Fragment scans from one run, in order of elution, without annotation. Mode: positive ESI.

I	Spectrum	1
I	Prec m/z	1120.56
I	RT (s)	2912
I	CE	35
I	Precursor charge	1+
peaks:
(1102.54 100)
(1103.63 94)
(1007.54 64)
(1092.82 38)
(1006.78 23)
(878.37 22)
(1021.66 20)
(1092.18 17)
(1005.49 16)
(1085.71 14)
(860.48 14)
(989.53 14)
(1075.70 14)
(890.43 11)
(1104.87 11)
(973.45 10)
(1060.06 10)
(934.41 9)
(861.45 9)
(1105.69 8)
(893.65 8)
(990.56 8)
(906.49 8)
(775.27 8)
(664.48 7)
(821.48 7)
(1097.18 7)
(991.51 7)

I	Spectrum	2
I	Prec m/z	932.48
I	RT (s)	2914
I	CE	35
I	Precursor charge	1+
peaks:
(914.62 100)
(915.54 52)
(902.54 48)
(913.95 39)
(888.63 36)
(758.54 20)
(741.42 18)
(896.25 17)
(884.66 17)
(698.44 13)
(897.50 12)
(521.26 11)
(917.08 10)
(858.64 10)
(908.25 9)
(885.75 9)
(573.19 8)
(794.10 8)
(898.39 8)
(882.09 7)
(827.39 7)
(900.48 6)
(817.76 6)
(909.71 6)
(723.21 6)
(903.46 6)
(780.38 6)
(886.69 5)

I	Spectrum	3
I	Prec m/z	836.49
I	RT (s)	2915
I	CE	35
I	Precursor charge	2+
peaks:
(1045.66 100)
(932.56 91)
(627.45 66)
(740.62 51)
(758.49 43)
(1201.78 40)
(818.76 39)
(817.79 38)
(1046.68 35)
(601.61 32)
(827.85 31)
(933.52 29)
(658.14 28)
(714.68 27)
(1202.84 18)
(914.57 16)
(780.21 14)
(741.55 13)
(628.55 13)
(809.38 12)
(896.65 11)
(915.57 11)
(722.59 11)
(878.59 11)
(712.66 10)
(897.60 9)
(599.61 9)
(639.52 9)

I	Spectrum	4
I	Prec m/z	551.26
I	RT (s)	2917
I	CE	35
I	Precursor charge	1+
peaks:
(534.32 100)
(533.21 54)
(523.27 28)
(252.19 18)
(506.29 16)
(516.22 14)
(438.23 12)
(437.26 10)
(532.41 8)
(347.32 7)
(515.17 7)
(381.31 4)
(363.17 4)
(365.30 4)
(267.15 4)
(324.19 4)
(530.99 4)
(419.13 3)
(409.29 3)
(522.63 3)
(306.13 3)
(505.25 3)
(456.98 3)
(466.26 2)
(249.19 2)
(234.20 2)
(507.40 2)
(490.36 2)

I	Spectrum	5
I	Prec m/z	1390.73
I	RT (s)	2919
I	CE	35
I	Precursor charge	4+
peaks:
(1594.46 100)
(1437.69 68)
(1633.17 64)
(1561.23 62)
(1316.14 61)
(1480.75 56)
(1517.95 54)
(1523.72 50)
(1562.17 49)
(951.47 47)
(1595.27 44)
(1343.87 41)
(1505.66 37)
(1343.24 37)
(1201.79 36)
(932.53 36)
(1335.20 34)
(1670.91 33)
(1481.46 32)
(1438.53 32)
(1312.24 31)
(836.90 28)
(1626.71 28)
(1555.65 27)
(1202.72 27)
(1046.66 26)
(1045.51 25)
(1632.33 23)

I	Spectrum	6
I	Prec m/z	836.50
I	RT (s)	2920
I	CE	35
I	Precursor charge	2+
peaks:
(1045.64 100)
(932.58 93)
(627.38 61)
(740.55 55)
(758.47 43)
(1201.84 40)
(1046.75 32)
(714.71 32)
(818.80 30)
(601.53 29)
(817.79 29)
(827.56 28)
(933.56 27)
(658.29 21)
(914.62 19)
(1202.91 16)
(809.44 15)
(896.52 15)
(741.56 14)
(799.89 12)
(814.31 12)
(759.51 11)
(780.53 10)
(721.82 10)
(722.70 10)
(628.45 9)
(779.90 9)
(828.27 9)

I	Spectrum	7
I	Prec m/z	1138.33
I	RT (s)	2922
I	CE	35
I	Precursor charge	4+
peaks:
(1120.60 100)
(1437.53 88)
(1201.75 67)
(932.49 57)
(959.28 57)
(1429.43 54)
(1045.55 51)
(1123.84 50)
(1207.70 48)
(1332.51 47)
(1438.40 47)
(1169.74 45)
(1202.63 43)
(1428.54 39)
(1258.35 39)
(1063.61 38)
(1440.77 38)
(1113.27 35)
(1251.02 33)
(1431.43 33)
(1259.39 31)
(1314.83 31)
(1076.51 30)
(951.25 30)
(758.38 30)
(1067.70 30)
(1211.42 30)
(1121.28 28)

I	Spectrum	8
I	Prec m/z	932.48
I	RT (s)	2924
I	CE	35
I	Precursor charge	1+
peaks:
(914.56 100)
(915.50 57)
(902.48 50)
(913.76 36)
(888.45 30)
(758.56 17)
(741.46 17)
(897.38 16)
(918.32 13)
(698.44 13)
(896.28 11)
(521.30 10)
(817.97 9)
(884.60 8)
(870.40 8)
(836.64 6)
(903.75 6)
(919.43 6)
(885.54 6)
(910.18 6)
(867.45 6)
(845.48 6)
(827.52 6)
(854.60 6)
(503.27 5)
(661.46 5)
(898.57 5)
(566.32 5)

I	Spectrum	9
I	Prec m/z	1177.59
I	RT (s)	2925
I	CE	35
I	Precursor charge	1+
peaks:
(1159.69 100)
(1149.58 79)
(1160.71 73)
(1064.58 67)
(878.50 57)
(1158.93 25)
(1078.43 23)
(1102.50 23)
(860.47 21)
(1142.76 19)
(1048.61 19)
(850.49 18)
(973.68 14)
(991.62 14)
(1162.05 12)
(1131.95 12)
(935.36 11)
(963.46 11)
(1116.78 10)
(861.64 10)
(1046.57 9)
(1030.48 9)
(836.41 9)
(950.69 9)
(1141.58 8)
(1047.53 8)
(833.60 8)
(932.18 8)

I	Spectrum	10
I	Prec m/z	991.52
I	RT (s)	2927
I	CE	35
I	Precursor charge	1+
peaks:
(974.59 100)
(878.59 88)
(973.61 87)
(963.45 75)
(972.90 43)
(877.91 29)
(946.58 27)
(860.41 23)
(892.52 23)
(956.65 20)
(664.35 15)
(861.42 14)
(551.40 11)
(805.40 11)
(876.58 11)
(862.45 9)
(761.35 9)
(955.88 9)
(945.67 9)
(480.28 8)
(777.46 8)
(764.45 8)
(649.33 8)
(779.41 8)
(692.46 7)
(763.42 7)
(854.52 7)
(947.60 7)

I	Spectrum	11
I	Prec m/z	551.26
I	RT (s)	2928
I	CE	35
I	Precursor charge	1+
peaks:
(534.28 100)
(533.14 58)
(523.26 25)
(252.06 19)
(516.22 14)
(438.21 14)
(437.09 13)
(506.34 12)
(347.21 8)
(363.18 6)
(515.14 6)
(419.21 4)
(531.06 4)
(505.33 4)
(324.14 4)
(457.02 4)
(365.32 4)
(249.12 4)
(409.28 3)
(381.18 3)
(507.27 3)
(466.15 3)
(522.33 3)
(403.11 2)
(234.22 2)
(392.24 2)

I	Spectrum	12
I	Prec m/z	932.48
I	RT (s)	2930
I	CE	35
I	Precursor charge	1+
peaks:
(914.50 100)
(915.55 48)
(902.42 43)
(888.49 24)
(913.54 19)
(758.47 19)
(884.49 14)
(741.48 12)
(896.52 11)
(897.46 10)
(918.27 10)
(698.39 10)
(845.57 10)
(817.74 9)
(521.27 9)
(911.89 8)
(827.41 7)
(503.26 6)
(885.28 6)
(903.78 6)
(566.31 5)
(879.86 5)
(861.68 5)
(916.92 5)
(872.61 5)
(904.59 5)
(880.71 5)
(898.40 5)

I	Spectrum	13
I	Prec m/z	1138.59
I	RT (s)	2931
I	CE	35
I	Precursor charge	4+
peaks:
(1120.79 100)
(1437.60 75)
(1119.93 67)
(1429.68 48)
(1201.70 44)
(932.56 40)
(1063.47 36)
(1438.34 34)
(1123.87 34)
(1326.42 33)
(1045.74 33)
(1439.14 33)
(1123.00 31)
(1121.81 31)
(1441.10 29)
(1207.16 29)
(836.83 28)
(1202.81 27)
(1110.70 26)
(1343.57 26)
(1250.63 26)
(1119.07 25)
(1117.75 25)
(1116.29 25)
(952.92 24)
(951.96 24)
(1253.40 23)
(1104.73 22)

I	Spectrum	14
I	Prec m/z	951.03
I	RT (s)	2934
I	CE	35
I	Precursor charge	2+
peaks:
(836.57 100)
(837.21 98)
(932.56 96)
(1045.64 75)
(1201.70 70)
(856.59 55)
(933.60 49)
(1202.88 41)
(758.41 39)
(1046.63 39)
(845.53 39)
(857.51 30)
(780.39 24)
(934.29 23)
(658.19 18)
(1056.67 17)
(1314.91 17)
(714.79 17)
(1125.73 15)
(827.81 15)
(601.40 14)
(828.62 13)
(1315.95 13)
(936.38 11)
(942.27 11)
(969.68 10)
(846.54 10)
(343.32 10)

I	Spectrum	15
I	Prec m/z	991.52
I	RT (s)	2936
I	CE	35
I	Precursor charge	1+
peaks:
(974.46 100)
(973.54 85)
(963.51 75)
(878.60 71)
(877.93 27)
(972.69 24)
(860.36 21)
(892.60 21)
(946.49 18)
(956.50 13)
(664.49 12)
(777.45 12)
(876.64 11)
(761.46 11)
(779.36 10)
(805.62 10)
(551.42 8)
(764.44 8)
(862.56 8)
(945.58 8)
(861.41 8)
(692.49 8)
(854.58 7)
(760.54 7)
(874.48 7)
(947.58 7)
(763.45 6)
(765.49 6)

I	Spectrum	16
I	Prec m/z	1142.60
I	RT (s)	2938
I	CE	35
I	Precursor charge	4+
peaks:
(1437.62 100)
(1438.51 87)
(1201.59 71)
(959.00 43)
(836.83 41)
(1202.61 40)
(1259.44 36)
(1045.70 34)
(932.51 34)
(1251.01 31)
(1429.16 31)
(1213.54 29)
(1288.97 29)
(1175.67 28)
(1116.10 27)
(951.91 26)
(1110.98 26)
(845.56 26)
(951.13 23)
(998.74 22)
(758.49 21)
(1331.96 21)
(1130.10 21)
(1008.89 20)
(1075.90 20)
(1212.85 20)
(1430.14 20)
(933.66 19)

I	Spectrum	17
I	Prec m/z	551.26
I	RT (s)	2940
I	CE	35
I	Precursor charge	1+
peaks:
(534.28 100)
(533.20 63)
(523.27 27)
(252.04 18)
(516.21 14)
(506.36 14)
(438.15 13)
(437.16 12)
(347.23 9)
(515.02 7)
(532.28 6)
(505.11 6)
(381.09 6)
(457.09 5)
(466.13 5)
(249.10 5)
(491.91 5)
(531.06 5)
(324.20 4)
(363.28 4)
(365.27 4)
(419.25 4)
(414.30 4)
(306.11 3)
(267.15 3)
(507.42 3)
(522.21 3)
(409.14 3)

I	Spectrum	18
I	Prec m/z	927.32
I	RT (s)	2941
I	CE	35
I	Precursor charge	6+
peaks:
(903.75 100)
(1201.33 98)
(1138.24 81)
(972.63 72)
(968.41 63)
(900.36 59)
(882.18 53)
(1196.54 51)
(909.43 51)
(780.23 50)
(1110.72 50)
(1129.49 45)
(1296.59 44)
(858.47 44)
(1157.62 42)
(758.44 39)
(990.74 38)
(957.65 36)
(1182.15 31)
(1008.70 31)
(896.40 30)
(908.52 26)
(1174.81 25)
(904.61 25)
(963.86 24)
(714.75 24)
(1000.72 24)
(1144.36 24)

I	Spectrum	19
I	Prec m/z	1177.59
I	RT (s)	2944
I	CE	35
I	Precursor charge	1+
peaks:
(1159.70 100)
(1160.59 97)
(1149.63 50)
(878.48 40)
(1064.76 38)
(1159.00 21)
(991.62 20)
(973.60 19)
(1064.12 19)
(1048.65 18)
(860.36 17)
(1078.54 16)
(947.75 15)
(1063.07 14)
(1161.36 13)
(1133.53 12)
(935.50 12)
(1127.77 12)
(1102.57 12)
(1132.60 12)
(832.24 11)
(1046.44 11)
(963.60 11)
(765.27 11)
(850.50 11)
(1142.82 10)
(1141.17 10)
(1131.51 10)

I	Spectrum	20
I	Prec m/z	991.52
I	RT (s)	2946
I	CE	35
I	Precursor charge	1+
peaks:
(974.62 100)
(973.60 94)
(878.51 80)
(963.59 64)
(877.76 29)
(972.70 25)
(860.53 23)
(892.51 23)
(946.45 23)
(664.24 16)
(805.50 16)
(956.64 16)
(962.79 16)
(861.53 15)
(876.55 14)
(551.38 10)
(777.63 9)
(955.99 9)
(765.45 9)
(779.37 8)
(945.20 8)
(854.69 8)
(862.52 8)
(666.28 8)
(550.66 7)
(692.45 7)
(649.43 6)
(848.79 6)

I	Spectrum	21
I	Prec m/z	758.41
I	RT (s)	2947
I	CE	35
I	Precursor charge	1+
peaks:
(740.38 100)
(741.52 66)
(698.68 24)
(714.64 20)
(739.46 17)
(696.38 14)
(722.56 13)
(643.85 12)
(723.51 11)
(713.94 10)
(645.00 10)
(721.59 10)
(359.19 10)
(480.23 8)
(673.55 7)
(567.33 7)
(365.26 7)
(383.05 7)
(462.29 7)
(693.93 7)
(497.43 7)
(724.55 7)
(712.22 6)
(584.42 6)
(337.46 5)
(699.81 5)
(737.82 5)
(661.56 5)

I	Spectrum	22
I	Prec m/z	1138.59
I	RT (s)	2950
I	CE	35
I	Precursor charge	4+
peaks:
(1119.85 100)
(1120.79 97)
(1437.62 95)
(1201.50 94)
(1123.96 78)
(1117.84 76)
(1259.25 62)
(1110.53 60)
(1428.79 55)
(1207.57 52)
(1429.71 50)
(932.66 46)
(1438.43 45)
(1045.68 45)
(1343.73 44)
(1075.84 42)
(1121.96 41)
(1063.46 41)
(1123.17 40)
(1025.58 39)
(1431.10 38)
(998.76 37)
(1076.59 36)
(1202.73 36)
(1325.65 35)
(1224.64 35)
(1440.82 34)
(1169.89 33)

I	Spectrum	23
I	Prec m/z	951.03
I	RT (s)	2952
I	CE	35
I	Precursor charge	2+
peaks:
(836.77 100)
(932.48 61)
(1045.63 51)
(1201.82 39)
(856.57 35)
(933.50 31)
(845.54 20)
(758.53 18)
(1314.92 16)
(601.49 14)
(1046.56 14)
(827.81 11)
(1056.59 11)
(1315.89 10)
(780.01 9)
(914.46 9)
(969.63 9)
(857.61 8)
(1202.79 8)
(658.32 8)
(343.25 8)
(934.38 7)
(740.46 6)
(714.47 6)
(1125.64 6)
(839.54 5)
(1107.68 5)
(587.01 5)

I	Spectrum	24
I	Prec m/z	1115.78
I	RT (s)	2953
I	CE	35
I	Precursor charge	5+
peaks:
(1103.07 100)
(1099.73 83)
(1103.74 77)
(1257.49 53)
(1224.95 46)
(836.79 43)
(1045.55 38)
(1201.56 38)
(1343.72 37)
(964.50 37)
(932.55 37)
(1228.90 31)
(1202.61 30)
(1098.67 29)
(1046.51 29)
(1175.29 27)
(1093.52 26)
(1200.60 26)
(1184.19 26)
(1097.78 25)
(1094.98 23)
(1437.08 23)
(951.02 23)
(1253.14 22)
(1171.52 22)
(1294.41 22)
(933.55 22)
(1089.95 22)

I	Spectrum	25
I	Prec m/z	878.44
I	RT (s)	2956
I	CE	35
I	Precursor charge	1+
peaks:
(861.43 100)
(860.44 83)
(850.54 55)
(765.49 42)
(764.87 17)
(833.50 16)
(761.42 15)
(859.68 15)
(779.43 14)
(843.53 13)
(551.20 11)
(763.57 11)
(692.32 10)
(664.49 9)
(849.89 9)
(650.39 8)
(666.35 7)
(832.71 7)
(842.65 7)
(749.45 7)
(747.34 6)
(748.45 5)
(480.31 5)
(579.50 5)
(834.59 5)
(651.38 4)
(648.35 4)
(744.40 4)

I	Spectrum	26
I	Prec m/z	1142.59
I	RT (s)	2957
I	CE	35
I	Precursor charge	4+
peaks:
(1438.48 100)
(1437.62 92)
(959.00 68)
(1201.53 65)
(1212.95 48)
(1126.93 48)
(951.32 44)
(1332.47 44)
(1045.62 43)
(932.52 42)
(1251.33 42)
(1429.80 42)
(1258.84 38)
(1130.01 34)
(1202.47 33)
(836.75 32)
(845.31 32)
(1036.06 31)
(1288.94 31)
(1068.10 26)
(758.54 25)
(1175.49 24)
(1169.54 24)
(1236.28 24)
(998.56 23)
(1440.56 23)
(1113.97 23)
(1428.96 22)

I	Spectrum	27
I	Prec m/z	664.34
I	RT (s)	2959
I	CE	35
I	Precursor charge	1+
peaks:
(647.30 100)
(646.29 78)
(636.39 47)
(551.24 25)
(645.50 25)
(619.35 15)
(629.35 13)
(549.99 10)
(628.26 8)
(579.47 8)
(604.91 7)
(569.74 6)
(618.33 5)
(365.30 5)
(620.11 5)
(617.59 5)
(601.01 5)
(517.37 5)
(663.97 4)
(627.37 4)
(535.37 4)
(438.46 4)
(534.23 4)
(644.13 4)
(571.02 4)
(528.21 4)
(347.25 4)
(603.51 4)

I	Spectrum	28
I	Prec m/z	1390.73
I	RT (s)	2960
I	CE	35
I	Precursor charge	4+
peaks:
(1632.72 100)
(1561.41 86)
(1594.42 80)
(1481.00 75)
(1201.23 62)
(1437.92 61)
(1429.26 49)
(1505.52 49)
(1315.89 47)
(1202.70 44)
(1708.63 42)
(951.33 41)
(1120.73 40)
(1566.78 38)
(1595.17 38)
(1556.19 37)
(1045.65 36)
(1523.44 36)
(1343.41 35)
(1524.31 35)
(1201.84 34)
(1670.69 34)
(1627.20 34)
(1437.22 33)
(1474.88 32)
(1344.12 30)
(1348.72 29)
(932.66 28)

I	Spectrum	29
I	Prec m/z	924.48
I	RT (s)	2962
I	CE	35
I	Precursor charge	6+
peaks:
(780.29 100)
(1138.81 97)
(1196.97 87)
(906.10 63)
(907.12 60)
(900.52 59)
(1000.37 48)
(964.14 47)
(854.46 46)
(996.96 41)
(877.75 40)
(1192.52 39)
(968.61 39)
(870.96 34)
(1291.10 34)
(758.52 33)
(896.97 32)
(1008.47 31)
(1175.51 31)
(849.75 28)
(887.90 27)
(1153.32 26)
(1149.16 26)
(882.25 25)
(1132.99 25)
(811.24 23)
(893.73 23)
(1029.72 23)

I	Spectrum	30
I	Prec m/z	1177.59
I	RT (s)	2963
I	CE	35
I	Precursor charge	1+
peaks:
(1159.72 100)
(1064.53 63)
(1160.73 52)
(878.41 36)
(1149.74 29)
(1102.61 24)
(1149.11 22)
(1078.67 17)
(860.42 15)
(991.51 15)
(1132.80 13)
(973.82 12)
(1158.96 11)
(836.34 10)
(935.40 10)
(1142.65 9)
(1141.77 9)
(1048.56 9)
(779.41 8)
(579.42 8)
(1131.63 8)
(1047.48 8)
(1120.51 8)
(950.52 8)
(1045.79 8)
(765.24 8)
(761.32 7)
(1110.55 7)

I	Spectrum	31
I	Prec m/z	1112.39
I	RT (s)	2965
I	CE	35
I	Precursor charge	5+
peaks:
(1225.36 100)
(1282.04 69)
(1253.20 56)
(959.33 54)
(1171.62 54)
(1196.34 53)
(1201.90 53)
(1344.06 44)
(1053.63 44)
(1224.54 40)
(1052.93 34)
(932.61 31)
(1045.70 29)
(1437.60 28)
(953.24 28)
(1220.51 28)
(1438.27 27)
(951.41 25)
(1335.11 23)
(1332.53 23)
(1201.18 22)
(1251.49 21)
(1046.74 20)
(1258.34 20)
(1259.22 20)
(1192.50 19)
(1253.95 18)
(758.42 18)

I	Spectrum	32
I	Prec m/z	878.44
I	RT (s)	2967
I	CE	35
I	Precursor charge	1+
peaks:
(861.51 100)
(860.65 92)
(765.38 60)
(850.55 52)
(859.90 31)
(843.41 22)
(833.48 21)
(849.91 15)
(779.42 14)
(551.29 13)
(761.41 12)
(692.50 11)
(764.59 11)
(664.50 9)
(763.56 9)
(666.33 7)
(747.46 7)
(842.29 7)
(651.46 7)
(650.40 7)
(832.58 6)
(762.33 6)
(480.26 6)
(741.27 5)
(748.34 5)
(536.30 5)
(749.34 5)
(834.47 5)

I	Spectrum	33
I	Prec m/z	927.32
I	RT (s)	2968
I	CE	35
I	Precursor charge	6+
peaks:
(1201.33 100)
(903.92 79)
(1157.83 59)
(972.90 55)
(758.48 51)
(1008.82 49)
(957.44 45)
(1129.79 45)
(1138.29 41)
(779.96 40)
(900.25 39)
(858.54 38)
(992.56 36)
(1179.56 35)
(1110.92 34)
(1196.77 34)
(780.65 32)
(964.18 31)
(968.36 31)
(909.22 30)
(911.11 28)
(836.87 27)
(882.17 25)
(1000.92 24)
(1144.82 24)
(1296.63 23)
(910.24 22)
(854.13 22)

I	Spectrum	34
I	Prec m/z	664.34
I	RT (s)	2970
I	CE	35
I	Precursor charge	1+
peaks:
(647.40 100)
(646.49 73)
(636.29 39)
(645.86 37)
(551.28 27)
(629.33 23)
(619.45 19)
(550.02 13)
(645.20 13)
(604.80 12)
(627.83 11)
(620.35 8)
(643.86 8)
(570.91 8)
(347.12 7)
(570.01 6)
(617.71 6)
(579.26 6)
(628.55 6)
(618.75 6)
(535.38 6)
(533.47 5)
(516.18 4)
(528.03 4)
(365.16 4)
(478.46 4)
(437.18 4)
(601.60 4)

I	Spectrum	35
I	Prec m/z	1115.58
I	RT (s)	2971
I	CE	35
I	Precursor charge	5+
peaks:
(1099.78 100)
(1103.41 99)
(1201.84 54)
(1228.94 40)
(1098.74 40)
(932.59 38)
(1045.66 34)
(1281.51 34)
(1097.74 33)
(1257.65 33)
(1056.04 32)
(1094.82 30)
(836.57 27)
(1175.29 27)
(951.92 26)
(1200.69 26)
(964.02 26)
(1094.09 25)
(1253.05 24)
(959.37 24)
(1437.60 23)
(845.25 23)
(1256.86 22)
(1212.85 22)
(951.21 21)
(1285.53 21)
(1185.65 20)
(1053.56 20)

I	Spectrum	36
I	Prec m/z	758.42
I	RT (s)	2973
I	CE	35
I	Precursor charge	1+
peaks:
(740.53 100)
(741.54 63)
(739.67 42)
(698.49 28)
(714.39 26)
(644.05 20)
(721.88 16)
(711.79 11)
(738.04 11)
(680.49 10)
(434.26 8)
(566.19 8)
(723.81 8)
(722.58 8)
(359.33 7)
(567.24 7)
(480.22 7)
(730.29 6)
(696.46 6)
(625.95 6)
(622.54 6)
(497.54 6)
(583.92 6)
(728.11 6)
(712.60 5)
(549.45 5)
(724.61 5)
(742.69 5)

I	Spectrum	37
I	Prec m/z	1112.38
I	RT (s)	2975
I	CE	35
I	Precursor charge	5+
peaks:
(1224.87 100)
(1281.73 60)
(1053.30 57)
(1201.51 51)
(1196.19 46)
(1437.99 44)
(1253.62 40)
(1171.79 38)
(1343.56 36)
(958.76 34)
(959.46 30)
(1220.89 26)
(1045.57 24)
(953.35 23)
(836.76 22)
(932.52 22)
(1252.90 22)
(1334.99 21)
(1171.07 20)
(1202.61 19)
(1266.02 19)
(951.87 18)
(1258.55 18)
(1225.69 17)
(1344.45 17)
(1429.10 16)
(1175.33 15)
(1437.23 15)

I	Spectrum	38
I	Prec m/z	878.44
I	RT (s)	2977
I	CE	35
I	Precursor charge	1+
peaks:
(860.52 100)
(861.43 98)
(850.46 68)
(765.46 60)
(843.50 19)
(833.44 19)
(761.41 17)
(859.72 17)
(779.34 15)
(664.33 14)
(763.55 14)
(551.32 11)
(764.75 9)
(842.50 9)
(692.40 8)
(832.41 8)
(747.55 8)
(666.31 7)
(749.44 7)
(651.46 7)
(650.51 7)
(480.38 6)
(647.32 6)
(834.48 6)
(748.39 5)
(741.51 5)
(579.49 5)
(762.43 5)

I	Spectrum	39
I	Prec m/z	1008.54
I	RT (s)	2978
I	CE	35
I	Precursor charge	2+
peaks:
(951.33 100)
(836.80 80)
(932.51 56)
(1201.67 55)
(1045.64 54)
(971.55 49)
(991.28 37)
(933.53 27)
(1084.61 27)
(758.53 26)
(1202.74 26)
(1046.73 24)
(845.50 22)
(972.65 22)
(952.34 17)
(1314.74 14)
(1085.68 14)
(837.62 12)
(1171.65 10)
(828.49 10)
(1315.84 10)
(942.97 10)
(601.44 9)
(658.20 9)
(779.97 8)
(986.69 8)
(714.62 8)
(827.45 8)

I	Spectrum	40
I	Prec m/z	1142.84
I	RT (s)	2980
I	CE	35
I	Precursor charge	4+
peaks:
(1437.75 100)
(959.03 83)
(1438.48 65)
(1201.73 63)
(1045.57 55)
(932.54 54)
(1127.46 48)
(951.31 42)
(1338.03 40)
(1428.62 39)
(839.68 38)
(1429.51 33)
(1111.16 33)
(1129.69 33)
(1126.53 33)
(845.56 31)
(1124.57 31)
(1116.01 30)
(1075.84 29)
(1259.26 29)
(836.91 29)
(1207.82 28)
(1437.05 28)
(1694.91 27)
(758.56 27)
(1676.95 26)
(1289.04 26)
(1084.86 26)

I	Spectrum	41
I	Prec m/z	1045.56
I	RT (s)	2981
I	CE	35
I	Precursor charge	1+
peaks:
(1027.56 100)
(1028.75 25)
(1015.68 19)
(758.61 14)
(1008.92 12)
(1001.27 12)
(845.55 9)
(1009.94 9)
(1001.96 9)
(741.49 9)
(932.71 7)
(983.42 7)
(1024.93 7)
(1026.79 6)
(992.97 6)
(997.41 6)
(948.96 5)
(980.86 5)
(521.16 5)
(1025.95 4)
(950.39 4)
(1011.53 4)
(981.69 4)
(556.54 4)
(908.81 4)
(1010.73 4)
(931.37 3)
(840.77 3)

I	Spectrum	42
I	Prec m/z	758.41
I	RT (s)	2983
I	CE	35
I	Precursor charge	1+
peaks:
(740.48 100)
(741.40 71)
(739.76 62)
(698.73 48)
(714.46 39)
(644.01 24)
(721.63 15)
(713.53 15)
(712.03 15)
(696.21 13)
(566.24 12)
(601.44 12)
(722.26 11)
(737.85 11)
(680.40 11)
(704.12 11)
(681.41 10)
(480.25 10)
(673.64 9)
(738.90 9)
(661.46 9)
(686.12 8)
(549.41 8)
(383.21 8)
(567.41 8)
(365.36 8)
(489.51 7)
(629.38 7)

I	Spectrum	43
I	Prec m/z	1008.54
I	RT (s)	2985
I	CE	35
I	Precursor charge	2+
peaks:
(836.81 100)
(1201.72 63)
(1045.62 62)
(951.80 59)
(951.09 58)
(932.52 56)
(971.56 48)
(758.54 25)
(845.62 25)
(1202.80 24)
(1046.59 24)
(991.38 23)
(972.63 23)
(1084.63 21)
(933.58 20)
(990.45 19)
(1314.77 17)
(780.03 14)
(1315.79 13)
(1171.71 12)
(1427.94 12)
(601.43 12)
(1240.74 11)
(837.61 11)
(942.33 10)
(1085.76 10)
(827.49 10)
(759.59 10)

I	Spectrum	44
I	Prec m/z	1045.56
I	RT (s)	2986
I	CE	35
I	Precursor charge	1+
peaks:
(1027.65 100)
(1028.73 43)
(1001.59 34)
(758.51 30)
(1015.60 28)
(1026.99 27)
(1009.58 24)
(997.50 15)
(931.00 11)
(1033.11 9)
(741.56 9)
(1008.55 8)
(991.63 8)
(1011.60 8)
(983.32 7)
(749.44 6)
(810.48 6)
(634.30 6)
(521.48 6)
(908.92 5)
(1017.56 5)
(584.34 5)
(845.83 5)
(572.39 5)
(390.61 5)
(985.72 5)
(967.65 4)
(930.22 4)

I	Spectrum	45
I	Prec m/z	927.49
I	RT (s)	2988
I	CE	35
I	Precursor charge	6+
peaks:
(909.19 100)
(908.59 84)
(1033.63 75)
(1201.20 56)
(968.28 50)
(903.59 49)
(758.50 47)
(906.55 45)
(1144.52 37)
(1000.24 36)
(1196.97 36)
(812.52 35)
(780.11 35)
(957.47 33)
(1138.21 31)
(813.28 31)
(1008.91 29)
(881.20 29)
(896.98 27)
(964.25 26)
(999.26 26)
(1129.56 25)
(904.62 25)
(833.44 25)
(658.23 23)
(858.44 23)
(854.36 21)
(770.64 21)

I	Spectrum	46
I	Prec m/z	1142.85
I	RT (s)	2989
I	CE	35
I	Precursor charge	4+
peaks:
(1437.55 100)
(1438.24 100)
(932.58 74)
(953.54 66)
(959.07 62)
(1259.10 60)
(1331.95 60)
(836.78 56)
(1127.54 54)
(951.44 50)
(1438.94 48)
(845.59 46)
(1201.23 41)
(1122.58 40)
(1429.25 40)
(1694.98 39)
(758.40 38)
(1124.33 38)
(1045.88 35)
(1004.94 35)
(1035.83 33)
(1539.72 32)
(1440.05 31)
(1202.03 31)
(1113.75 30)
(1213.67 29)
(825.69 29)
(1083.90 28)

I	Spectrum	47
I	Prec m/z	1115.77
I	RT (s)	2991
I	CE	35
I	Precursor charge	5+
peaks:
(1103.21 100)
(1099.99 91)
(1099.30 62)
(836.90 38)
(1196.72 34)
(1045.58 34)
(942.90 32)
(932.43 32)
(951.99 31)
(1201.76 28)
(964.32 28)
(1256.70 28)
(1098.45 27)
(1286.06 25)
(758.38 25)
(1104.07 24)
(1056.03 24)
(959.45 23)
(1343.36 23)
(1036.57 23)
(1212.77 22)
(1097.50 21)
(1184.38 21)
(1192.89 20)
(1446.03 20)
(1218.29 19)
(1158.06 18)
(958.44 18)

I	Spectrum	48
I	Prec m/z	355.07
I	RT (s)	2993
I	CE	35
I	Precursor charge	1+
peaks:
(267.07 100)
(337.01 31)
(284.99 12)
(336.18 9)
(335.12 8)
(339.15 5)
(338.01 5)
(326.98 4)
(311.09 3)
(313.92 3)
(260.88 3)
(354.94 3)
(331.85 3)
(318.97 3)
(312.02 2)
(227.06 2)

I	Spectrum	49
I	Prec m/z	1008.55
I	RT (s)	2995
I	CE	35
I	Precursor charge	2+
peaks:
(836.81 100)
(951.11 82)
(951.84 68)
(1045.54 67)
(932.52 67)
(971.50 60)
(1201.76 55)
(991.47 37)
(758.39 34)
(1046.58 31)
(1084.59 31)
(990.64 31)
(933.59 30)
(1202.81 28)
(845.54 28)
(780.18 26)
(1314.77 24)
(972.54 21)
(1171.68 17)
(943.42 17)
(1085.66 16)
(714.55 14)
(827.54 14)
(976.05 12)
(601.41 12)
(1315.82 12)
(894.79 12)
(994.19 11)

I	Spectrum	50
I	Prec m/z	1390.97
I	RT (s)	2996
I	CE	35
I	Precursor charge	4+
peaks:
(1437.83 100)
(1480.89 83)
(1595.12 81)
(1201.65 80)
(1594.35 75)
(1344.05 73)
(1316.47 63)
(1561.89 53)
(1523.71 48)
(1505.88 44)
(1518.75 40)
(1202.72 39)
(1633.30 37)
(1311.78 37)
(932.49 37)
(1632.44 36)
(1375.05 36)
(1045.70 34)
(1795.31 33)
(1342.91 33)
(1282.11 32)
(1524.61 32)
(1614.11 31)
(1560.94 31)
(1671.10 29)
(1335.09 29)
(1784.79 29)
(951.01 26)

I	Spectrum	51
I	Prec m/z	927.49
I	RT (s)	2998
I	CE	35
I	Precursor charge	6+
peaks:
(909.00 100)
(858.59 53)
(972.70 52)
(1201.32 46)
(1157.84 46)
(1110.67 40)
(882.27 37)
(903.88 36)
(758.39 35)
(1090.46 32)
(1129.69 31)
(1138.28 30)
(1197.27 30)
(1008.72 29)
(854.07 28)
(812.82 27)
(900.64 26)
(891.26 23)
(1179.19 23)
(968.34 23)
(845.48 21)
(910.11 20)
(915.61 20)
(1175.28 19)
(1181.93 19)
(1033.90 19)
(906.84 19)
(1009.49 19)

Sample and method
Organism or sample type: Homo sapiens
MS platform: Thermo LTQ XL
Study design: In-gel proteomic characterization of pooled exercise-induced sweat to deepen coverage of the sweat protein content. Pooled sweat was separated on two SDS-PAGE gels with different loading (peptide-based vs protein-based), and gel slices were analysed.
Fraction: gel slice 13
Method: gel loaded with 175ug_Peptide
Material: sweat
Treatment: exercise on treadmill
Run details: chromatography: Reversed phase; Easy-Spray PepMap 50µm x 150µm, 100Å, 2µm
Data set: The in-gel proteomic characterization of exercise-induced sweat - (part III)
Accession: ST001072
